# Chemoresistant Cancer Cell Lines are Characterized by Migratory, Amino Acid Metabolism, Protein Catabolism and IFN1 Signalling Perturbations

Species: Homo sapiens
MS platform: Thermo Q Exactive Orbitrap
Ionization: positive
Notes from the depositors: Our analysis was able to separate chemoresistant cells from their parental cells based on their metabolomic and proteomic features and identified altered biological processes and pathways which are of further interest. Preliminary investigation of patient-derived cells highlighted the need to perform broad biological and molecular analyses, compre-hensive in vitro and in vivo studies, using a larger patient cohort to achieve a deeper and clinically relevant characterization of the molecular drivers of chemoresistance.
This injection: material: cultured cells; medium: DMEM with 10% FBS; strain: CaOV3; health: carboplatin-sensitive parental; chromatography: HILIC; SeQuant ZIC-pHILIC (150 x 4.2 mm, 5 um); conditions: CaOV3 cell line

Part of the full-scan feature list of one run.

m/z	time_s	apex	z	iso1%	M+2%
235.913	1622	2.7e7	1	6	22
212.095	1623	1.5e8	1	8	4
308.091	1623	3.0e7	1	13	4
288.253	1630	7.4e6	1	21	-
276.196	1631	8.6e6	1	22	-
227.175	1644	2.5e8	1	13	1
471.373	1645	5.5e7	-	-	-
472.376	1650	9.8e6	-	-	-
470.370	1651	2.0e8	-	-	-
697.541	1652	2.4e7	1	27	-
453.344	1653	5.5e8	1	27	4
679.511	1653	2.2e8	1	43	11
453.845	1653	1.2e7	-	-	-
696.538	1654	5.6e7	-	-	-
340.259	1661	2.9e8	2	42	-
341.262	1664	3.1e7	-	-	-
145.001	1725	8.9e6	-	-	-
144.960	1725	8.1e6	-	-	-
144.982	1742	1.5e9	-	-	-
103.955	1742	7.3e7	1	3	45
121.966	1743	1.4e7	-	-	-
144.970	1744	7.8e6	-	-	-
146.980	1748	6.7e8	1	5	-
145.985	1748	6.7e7	1	12	45
144.991	1748	1.7e7	-	-	-
145.979	1748	1.2e7	-	-	-
144.998	1754	8.6e6	-	-	-
145.001	1759	7.5e6	-	-	-
